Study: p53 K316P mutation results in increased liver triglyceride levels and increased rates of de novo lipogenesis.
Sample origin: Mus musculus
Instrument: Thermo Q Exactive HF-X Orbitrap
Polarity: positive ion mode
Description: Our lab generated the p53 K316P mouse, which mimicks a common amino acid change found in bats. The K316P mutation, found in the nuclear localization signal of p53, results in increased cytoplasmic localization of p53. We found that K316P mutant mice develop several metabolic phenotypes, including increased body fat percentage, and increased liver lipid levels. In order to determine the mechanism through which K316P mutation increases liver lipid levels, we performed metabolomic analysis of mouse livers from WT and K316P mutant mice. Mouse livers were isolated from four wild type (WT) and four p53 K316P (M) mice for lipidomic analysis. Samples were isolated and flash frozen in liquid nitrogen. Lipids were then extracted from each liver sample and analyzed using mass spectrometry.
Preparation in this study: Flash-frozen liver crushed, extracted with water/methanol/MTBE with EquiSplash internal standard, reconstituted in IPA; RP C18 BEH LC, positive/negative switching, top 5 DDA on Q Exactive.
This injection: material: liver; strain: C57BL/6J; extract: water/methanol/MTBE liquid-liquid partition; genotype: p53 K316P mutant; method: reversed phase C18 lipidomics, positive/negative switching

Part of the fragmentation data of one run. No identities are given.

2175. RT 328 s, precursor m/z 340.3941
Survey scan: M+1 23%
# Strong (25-100%)
340.3940
# Weak (0-5%)
60.0813; 60.9786; 214.7961

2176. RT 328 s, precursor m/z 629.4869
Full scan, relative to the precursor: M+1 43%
# Strong (25-100%)
214.7720; 262.1416; 276.1572; 629.4885
# Medium (5-25%)
60.9745; 60.9773; 89.0602; 133.0861; 214.7972; 232.1674; 332.2212; 336.2507; 350.2302; 527.4166

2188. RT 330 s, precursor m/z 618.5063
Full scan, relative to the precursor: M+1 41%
# Strong (25-100%)
320.2563; 618.5097
# Weak (0-5%)
60.9676; 144.8792; 214.8220; 321.2419; 336.2479; 337.2560; 514.2538

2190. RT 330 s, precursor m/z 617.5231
# Strong (25-100%)
617.5182
# Medium (5-25%)
336.2514
# Weak (0-5%)
60.9662; 214.8085; 214.8337; 302.2122; 319.2271; 320.2592; 321.2589

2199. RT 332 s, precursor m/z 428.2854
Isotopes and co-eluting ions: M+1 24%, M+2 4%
# Strong (25-100%)
428.2850
# Weak (0-5%)
85.0292; 215.7576; 270.9456; 325.3305; 372.2218

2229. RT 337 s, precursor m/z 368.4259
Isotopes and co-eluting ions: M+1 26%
# Strong (25-100%)
368.4256
# Weak (0-5%)
60.0815

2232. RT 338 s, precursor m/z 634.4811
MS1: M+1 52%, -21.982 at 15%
# Strong (25-100%)
53.0752; 60.9759; 60.9791; 89.0604; 114.8703; 524.1284; 613.4257

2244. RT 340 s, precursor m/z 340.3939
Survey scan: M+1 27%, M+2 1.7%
# Strong (25-100%)
340.3938
# Weak (0-5%)
60.0814; 217.2522

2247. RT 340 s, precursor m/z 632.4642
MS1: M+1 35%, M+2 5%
# Strong (25-100%)
214.7896
# Medium (5-25%)
60.9794; 206.1904; 486.9304

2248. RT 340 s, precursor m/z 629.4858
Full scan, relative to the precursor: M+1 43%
# Strong (25-100%)
214.7711; 262.1412; 629.4858
# Medium (5-25%)
60.9748; 60.9790; 83.9935; 89.0602; 133.0853; 214.7967; 262.1713; 302.2065; 332.2195; 350.2297; 559.9203

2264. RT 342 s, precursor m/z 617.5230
# Strong (25-100%)
319.2235; 320.2608; 321.2595; 336.2508
# Medium (5-25%)
320.2261

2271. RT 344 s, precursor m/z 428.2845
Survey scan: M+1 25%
# Strong (25-100%)
428.2842
# Weak (0-5%)
63.0253; 105.0629; 311.2936; 325.3284; 372.2211

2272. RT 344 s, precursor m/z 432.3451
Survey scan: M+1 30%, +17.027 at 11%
# Strong (25-100%)
89.0606; 107.0923; 133.0858; 133.8718; 154.1232; 274.2127; 278.8214; 415.3571

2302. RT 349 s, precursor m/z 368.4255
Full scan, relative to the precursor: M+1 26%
# Strong (25-100%)
368.4252
# Weak (0-5%)
60.0814

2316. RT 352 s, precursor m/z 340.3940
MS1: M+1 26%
# Strong (25-100%)
340.3940
# Weak (0-5%)
60.0812; 60.9767; 214.7661; 214.7921

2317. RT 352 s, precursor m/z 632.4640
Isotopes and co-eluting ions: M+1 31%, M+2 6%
# Strong (25-100%)
60.9174; 214.9678
# Medium (5-25%)
154.1729; 220.1309; 292.2017; 320.2541

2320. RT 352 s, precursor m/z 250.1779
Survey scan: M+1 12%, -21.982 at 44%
# Strong (25-100%)
91.0548; 250.1766
# Weak (0-5%)
75.9758; 90.9885; 204.1925; 209.9394; 218.0680; 222.0636; 232.0764

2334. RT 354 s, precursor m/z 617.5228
# Strong (25-100%)
617.5137
# Medium (5-25%)
320.2604; 321.2601; 336.2506
# Weak (0-5%)
319.2238; 320.2263; 335.2404

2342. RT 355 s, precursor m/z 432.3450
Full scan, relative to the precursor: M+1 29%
# Strong (25-100%)
89.0602; 215.7602; 274.2144; 302.1791; 432.3424
# Medium (5-25%)
116.9109; 133.0860; 288.2280; 376.1850

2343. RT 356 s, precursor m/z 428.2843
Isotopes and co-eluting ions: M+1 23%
# Strong (25-100%)
428.2845
# Weak (0-5%)
85.0286; 214.1823; 302.2035; 311.2967; 325.3294; 368.2485; 372.2234

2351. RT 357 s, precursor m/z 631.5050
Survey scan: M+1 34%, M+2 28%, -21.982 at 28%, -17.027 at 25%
# Strong (25-100%)
220.1313; 631.5006
# Medium (5-25%)
60.9447; 206.1152; 214.8731; 214.8999; 222.1091; 236.1261; 318.2424; 334.2345
# Weak (0-5%)
89.0604; 100.9168; 250.1407; 264.1574

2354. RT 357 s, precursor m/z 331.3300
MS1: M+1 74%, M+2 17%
# Strong (25-100%)
290.3030
# Weak (0-5%)
216.7591; 308.3137; 331.3319

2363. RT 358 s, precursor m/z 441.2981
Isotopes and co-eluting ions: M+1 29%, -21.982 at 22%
# Strong (25-100%)
441.2959
# Medium (5-25%)
69.0705; 111.0451; 119.0861; 129.0552; 216.9694; 315.1572
# Weak (0-5%)
108.8535; 287.0781; 423.3712

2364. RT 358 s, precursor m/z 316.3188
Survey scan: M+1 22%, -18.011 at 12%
# Strong (25-100%)
316.3194
# Weak (0-5%)
74.0200; 104.9467; 217.7444

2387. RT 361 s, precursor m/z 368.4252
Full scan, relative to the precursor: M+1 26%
# Strong (25-100%)
368.4253
# Weak (0-5%)
60.0815

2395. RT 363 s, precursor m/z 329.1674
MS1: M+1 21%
# Strong (25-100%)
329.1674
# Medium (5-25%)
215.7615
# Weak (0-5%)
62.0605; 72.9062; 268.2633; 288.2882; 313.0508

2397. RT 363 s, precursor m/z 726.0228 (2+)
# Strong (25-100%)
133.0859; 177.1125
# Medium (5-25%)
117.0919; 120.5588; 205.0612; 355.8689; 390.4982; 459.4525; 627.2435; 710.4647; 901.8289

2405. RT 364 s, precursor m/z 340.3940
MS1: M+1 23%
# Strong (25-100%)
340.3940
# Weak (0-5%)
60.0814; 302.2088

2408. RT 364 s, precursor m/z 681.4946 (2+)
# Strong (25-100%)
133.0860; 177.1111; 302.2104
# Medium (5-25%)
102.9645; 108.5184; 117.0909; 140.6497; 311.2936; 617.5009; 703.4191; 948.8715

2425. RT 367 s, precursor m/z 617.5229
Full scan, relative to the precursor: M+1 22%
# Strong (25-100%)
617.5199
# Medium (5-25%)
336.2509
# Weak (0-5%)
60.9751; 60.9781; 89.0602; 133.0869; 319.2272; 320.2208; 320.2606; 321.2599; 338.2666

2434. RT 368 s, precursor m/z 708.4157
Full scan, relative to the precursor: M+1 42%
# Strong (25-100%)
88.1126
# Medium (5-25%)
215.7761
# Weak (0-5%)
89.0603; 106.9506; 139.9621; 182.0662; 184.0747; 196.1542; 215.7510

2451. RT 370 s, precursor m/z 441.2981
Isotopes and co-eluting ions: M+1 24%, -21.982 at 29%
# Strong (25-100%)
441.2958
# Medium (5-25%)
60.9741; 119.0864; 315.1573
# Weak (0-5%)
67.0590; 83.0857; 95.0859; 275.1100

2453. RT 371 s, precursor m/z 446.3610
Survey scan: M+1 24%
# Strong (25-100%)
61.0148; 126.0552; 134.9676; 302.1819; 446.3585

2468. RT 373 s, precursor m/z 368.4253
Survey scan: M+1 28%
# Strong (25-100%)
368.4251
# Weak (0-5%)
60.0814

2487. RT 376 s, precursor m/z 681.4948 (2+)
# Strong (25-100%)
133.0860; 177.1127; 509.1870; 565.2468
# Medium (5-25%)
102.1285; 116.2337; 117.0908; 131.0707; 223.0531; 279.1158; 318.3065; 453.1240; 881.2561

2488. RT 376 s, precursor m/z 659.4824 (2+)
# Strong (25-100%)
133.0860; 177.1126
# Medium (5-25%)
117.0909; 167.6319; 184.0744; 191.8996; 221.1384; 264.5017; 273.1157; 302.1604

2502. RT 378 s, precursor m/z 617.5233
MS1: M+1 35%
# Strong (25-100%)
617.5227
# Medium (5-25%)
336.2510
# Weak (0-5%)
60.9779; 319.2260; 320.2565; 338.2653

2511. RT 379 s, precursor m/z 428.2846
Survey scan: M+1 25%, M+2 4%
# Strong (25-100%)
428.2850
# Weak (0-5%)
216.1148; 325.3292; 372.2240

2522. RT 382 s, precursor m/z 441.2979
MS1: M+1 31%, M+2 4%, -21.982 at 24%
# Strong (25-100%)
441.2961
# Medium (5-25%)
119.0851; 302.1608; 315.1571
# Weak (0-5%)
57.0705; 60.9736; 60.9769; 85.1024; 88.1125; 89.9267; 135.1175

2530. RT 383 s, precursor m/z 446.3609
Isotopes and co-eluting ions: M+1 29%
# Strong (25-100%)
60.7064; 216.8231; 302.1685; 446.3594
# Medium (5-25%)
51.4363; 60.5959; 90.2261; 151.5193

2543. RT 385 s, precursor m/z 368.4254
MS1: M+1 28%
# Strong (25-100%)
368.4252
# Weak (0-5%)
60.0814

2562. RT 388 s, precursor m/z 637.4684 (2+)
# Strong (25-100%)
89.0602; 133.0862; 214.7682; 525.1795; 581.2432
# Medium (5-25%)
117.0912; 177.1119; 189.1118; 214.7432; 221.1388; 337.0267; 393.0864; 469.1186; 566.6591

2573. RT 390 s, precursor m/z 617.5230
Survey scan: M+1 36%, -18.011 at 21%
# Strong (25-100%)
617.5231
# Medium (5-25%)
336.2507
# Weak (0-5%)
60.9787; 319.2239; 320.2583; 334.2348; 335.2391; 338.2666

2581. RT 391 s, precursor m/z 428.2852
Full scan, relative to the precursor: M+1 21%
# Strong (25-100%)
428.2849
# Weak (0-5%)
324.3271; 325.3298; 372.2228

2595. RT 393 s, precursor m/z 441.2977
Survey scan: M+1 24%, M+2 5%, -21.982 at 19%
# Strong (25-100%)
441.2961
# Medium (5-25%)
315.1566
# Weak (0-5%)
64.0276; 101.0598; 109.1012

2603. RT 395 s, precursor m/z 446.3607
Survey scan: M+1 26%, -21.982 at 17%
# Strong (25-100%)
446.3575
# Medium (5-25%)
51.9751; 101.8607; 154.8662; 229.9534; 301.9279; 302.1682

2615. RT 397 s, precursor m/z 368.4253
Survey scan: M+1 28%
# Strong (25-100%)
368.4250
# Weak (0-5%)
60.0814

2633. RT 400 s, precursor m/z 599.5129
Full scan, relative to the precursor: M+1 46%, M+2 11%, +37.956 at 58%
# Strong (25-100%)
318.2402; 599.5128
# Weak (0-5%)
60.9771; 63.0245

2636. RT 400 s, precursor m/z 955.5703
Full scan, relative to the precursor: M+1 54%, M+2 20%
# Strong (25-100%)
955.5657
# Medium (5-25%)
67.1012; 71.0501; 78.9832; 264.1881; 285.2899; 522.2464

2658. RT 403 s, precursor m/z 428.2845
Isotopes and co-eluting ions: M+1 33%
# Strong (25-100%)
428.2844
# Weak (0-5%)
85.0291; 139.1750; 188.0217; 216.1097; 216.1356; 284.8727; 302.1997; 325.3311; 372.2210

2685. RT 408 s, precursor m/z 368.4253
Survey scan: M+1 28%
# Strong (25-100%)
368.4250
# Weak (0-5%)
60.0813

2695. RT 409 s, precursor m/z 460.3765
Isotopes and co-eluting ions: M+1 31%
# Strong (25-100%)
89.0602; 89.9477; 109.0648; 119.0857; 133.0863; 137.0602; 302.1885; 365.7611; 400.7741; 410.4918; 425.3767; 443.3863

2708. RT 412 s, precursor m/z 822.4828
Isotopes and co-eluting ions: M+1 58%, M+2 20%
# Strong (25-100%)
184.0736
# Medium (5-25%)
86.0969; 822.4805
# Weak (0-5%)
60.0815; 60.9740; 60.9770; 102.1280; 104.1074; 124.9999; 219.1749; 522.8666; 640.3851; 641.7100; 702.6638

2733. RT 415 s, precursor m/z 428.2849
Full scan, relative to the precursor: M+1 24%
# Strong (25-100%)
428.2849
# Weak (0-5%)
215.6654; 325.3297; 372.2220

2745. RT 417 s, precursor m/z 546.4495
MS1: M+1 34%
# Strong (25-100%)
546.4509
# Medium (5-25%)
215.0452; 292.2242; 320.2556
# Weak (0-5%)
60.8918; 60.8949; 81.8747; 89.0602; 117.8713; 133.0861; 262.0530; 264.1950; 305.6920; 352.0560

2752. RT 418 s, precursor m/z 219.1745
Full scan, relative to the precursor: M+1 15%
# Strong (25-100%)
219.1744
# Medium (5-25%)
203.1432

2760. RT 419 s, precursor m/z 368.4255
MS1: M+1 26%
# Strong (25-100%)
368.4257
# Weak (0-5%)
60.0814

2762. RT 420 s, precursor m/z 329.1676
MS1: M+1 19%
# Strong (25-100%)
329.1674
# Weak (0-5%)
57.0705; 62.9825; 101.0714; 125.8667; 144.8873; 222.9818; 268.2628; 313.0500

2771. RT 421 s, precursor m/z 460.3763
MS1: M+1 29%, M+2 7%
# Strong (25-100%)
89.0597; 215.8871; 215.9126; 419.2914
# Medium (5-25%)
74.9853; 311.3551; 340.8476

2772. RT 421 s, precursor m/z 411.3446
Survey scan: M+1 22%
# Strong (25-100%)
411.3449
# Medium (5-25%)
215.8783; 215.9052
# Weak (0-5%)
81.0704; 109.1009

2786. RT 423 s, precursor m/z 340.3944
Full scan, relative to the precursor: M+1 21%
# Strong (25-100%)
340.3945
# Weak (0-5%)
60.0814

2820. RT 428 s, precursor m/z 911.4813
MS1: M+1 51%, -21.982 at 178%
# Strong (25-100%)
509.2046; 527.2145; 911.4813
# Medium (5-25%)
124.9377; 142.9478; 176.9929; 198.9746; 215.7617; 373.2121
# Weak (0-5%)
302.2032; 425.2664; 481.0214; 499.6087; 583.2414

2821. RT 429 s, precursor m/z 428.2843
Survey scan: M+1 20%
# Strong (25-100%)
428.2842
# Weak (0-5%)
60.9772; 235.9638; 302.2037; 325.3304; 372.2227

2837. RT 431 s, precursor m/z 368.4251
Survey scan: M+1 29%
# Strong (25-100%)
368.4250
# Weak (0-5%)
60.0813

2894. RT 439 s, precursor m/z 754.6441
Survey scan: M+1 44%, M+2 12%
# Strong (25-100%)
457.3761; 473.3704; 754.6434
# Weak (0-5%)
129.1659; 206.1152; 216.8737; 216.8970; 231.9351; 258.2010

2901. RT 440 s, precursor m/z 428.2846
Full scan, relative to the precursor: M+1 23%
# Strong (25-100%)
428.2845
# Weak (0-5%)
216.5868; 325.3297; 372.2221

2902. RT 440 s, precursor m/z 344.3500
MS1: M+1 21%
# Strong (25-100%)
344.3500
# Weak (0-5%)
60.9520; 89.0600; 214.8568; 240.2319; 241.2355

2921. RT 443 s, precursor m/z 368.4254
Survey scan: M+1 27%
# Strong (25-100%)
368.4252
# Weak (0-5%)
60.0814

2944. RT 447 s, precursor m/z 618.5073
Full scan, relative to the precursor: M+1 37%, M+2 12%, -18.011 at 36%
# Strong (25-100%)
336.2508; 618.5081
# Weak (0-5%)
50.9223; 60.9752; 60.9784; 141.0638; 208.1304; 293.0572; 302.1654; 318.2401; 334.2353; 338.3539

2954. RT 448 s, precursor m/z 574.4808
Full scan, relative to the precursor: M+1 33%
# Strong (25-100%)
320.2562; 574.4813
# Medium (5-25%)
216.8051
# Weak (0-5%)
69.9520; 71.0652; 253.9331; 292.2241; 468.3808

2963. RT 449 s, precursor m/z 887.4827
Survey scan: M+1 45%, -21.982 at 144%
# Strong (25-100%)
887.4748
# Medium (5-25%)
124.9379; 142.9483; 198.9758; 485.2048; 503.2146; 509.2066; 527.2149
# Weak (0-5%)
89.0602; 110.9911; 176.9927; 223.0583; 272.0900; 583.2406

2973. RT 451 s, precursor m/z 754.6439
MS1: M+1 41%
# Strong (25-100%)
754.6437
# Medium (5-25%)
457.3786; 473.3720
# Weak (0-5%)
60.9750; 60.9778; 89.0600; 184.0743; 226.7922; 472.3581; 473.4471

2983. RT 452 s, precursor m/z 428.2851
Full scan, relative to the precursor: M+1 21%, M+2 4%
# Strong (25-100%)
428.2849
# Weak (0-5%)
215.7630; 325.3310; 372.2227

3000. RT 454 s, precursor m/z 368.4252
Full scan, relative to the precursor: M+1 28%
# Strong (25-100%)
368.4251
# Weak (0-5%)
60.0814

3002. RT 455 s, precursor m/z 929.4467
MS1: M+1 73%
# Strong (25-100%)
167.0857
# Medium (5-25%)
929.4471
# Weak (0-5%)
152.0621; 165.0701; 166.0777

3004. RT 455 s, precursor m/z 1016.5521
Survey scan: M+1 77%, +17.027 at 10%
# Strong (25-100%)
88.1126; 167.0856; 929.4482
# Weak (0-5%)
147.9252; 149.0968; 152.0623; 165.0708; 264.2850; 310.9141; 361.2109; 826.1603; 863.4811; 975.3472; 992.2003

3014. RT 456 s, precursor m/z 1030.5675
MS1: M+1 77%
# Strong (25-100%)
102.1281; 167.0856; 929.4454
# Weak (0-5%)
101.1072; 152.9784; 165.0697; 209.9551; 228.0277; 240.7767; 255.2302; 509.2041; 703.6723

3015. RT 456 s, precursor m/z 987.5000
# Strong (25-100%)
167.0856; 929.4465
# Weak (0-5%)
135.9707; 152.0616; 165.0692; 227.2006; 356.3376

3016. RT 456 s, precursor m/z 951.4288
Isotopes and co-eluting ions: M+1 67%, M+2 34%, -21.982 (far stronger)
# Strong (25-100%)
951.4291
# Weak (0-5%)
73.0334; 89.0603; 133.0863; 156.0653; 224.7894; 304.7483; 386.8776; 455.4583; 618.2325; 741.0483; 887.7402

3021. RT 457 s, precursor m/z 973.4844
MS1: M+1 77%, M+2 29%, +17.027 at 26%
# Strong (25-100%)
167.0856; 929.4473
# Weak (0-5%)
121.0709; 149.9764; 151.9066; 152.0626; 165.0698; 264.7239; 446.4542; 644.2127; 725.7076

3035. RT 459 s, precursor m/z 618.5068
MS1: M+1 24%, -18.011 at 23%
# Strong (25-100%)
618.5077
# Medium (5-25%)
336.2509
# Weak (0-5%)
55.0125; 60.9777; 118.0373; 120.0091; 128.8354; 194.1164; 208.1310; 218.9852; 302.2160; 320.2544; 334.2367; 543.0820

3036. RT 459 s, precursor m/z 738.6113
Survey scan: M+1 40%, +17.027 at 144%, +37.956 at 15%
# Strong (25-100%)
457.3387; 738.6094
# Medium (5-25%)
227.1998; 302.2074; 443.3597
# Weak (0-5%)
56.9853; 60.9730; 184.0727; 318.2415; 403.1080; 442.8491; 457.4062

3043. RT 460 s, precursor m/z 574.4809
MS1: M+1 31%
# Strong (25-100%)
320.2561; 574.4814
# Weak (0-5%)
60.9758; 60.9789; 292.2254

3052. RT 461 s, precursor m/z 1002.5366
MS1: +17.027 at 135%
# Strong (25-100%)
167.0856; 929.4439
# Medium (5-25%)
74.0971
# Weak (0-5%)
86.0117; 152.0622; 433.7904

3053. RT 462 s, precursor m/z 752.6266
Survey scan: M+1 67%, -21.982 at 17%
# Strong (25-100%)
184.0733; 752.6276
# Medium (5-25%)
86.0970; 457.3751; 471.3559
# Weak (0-5%)
59.0499; 60.0814; 102.1280; 104.1070; 125.0003; 170.1178; 227.2007; 252.1982; 318.2404

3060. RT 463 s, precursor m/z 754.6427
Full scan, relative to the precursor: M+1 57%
# Strong (25-100%)
754.6429
# Medium (5-25%)
184.0736; 457.3766; 473.3709
# Weak (0-5%)
89.0601; 185.0774; 186.0780; 194.1154; 204.1570; 216.1314; 216.1567; 472.3619; 473.4478; 583.5125

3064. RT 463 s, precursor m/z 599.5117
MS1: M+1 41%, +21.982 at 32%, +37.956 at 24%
# Strong (25-100%)
318.2401; 599.5123
# Medium (5-25%)
214.8523
# Weak (0-5%)
59.0652; 60.9495; 89.0603; 114.8532; 174.0765; 302.1625; 320.2580; 333.6818; 559.8891; 581.9595

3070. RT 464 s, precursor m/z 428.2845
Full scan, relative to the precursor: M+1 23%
# Strong (25-100%)
428.2850
# Weak (0-5%)
372.2225

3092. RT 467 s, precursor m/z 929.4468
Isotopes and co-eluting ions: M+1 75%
# Strong (25-100%)
167.0859
# Medium (5-25%)
929.4484
# Weak (0-5%)
152.0626; 165.0706; 166.0779

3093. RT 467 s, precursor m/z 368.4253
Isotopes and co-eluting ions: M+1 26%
# Strong (25-100%)
368.4258
# Weak (0-5%)
60.0813

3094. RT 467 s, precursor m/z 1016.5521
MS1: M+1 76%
# Strong (25-100%)
88.1128; 167.0859; 929.4481
# Weak (0-5%)
123.0147; 151.1228; 152.0627; 165.0699; 177.1026; 302.1565; 386.1904
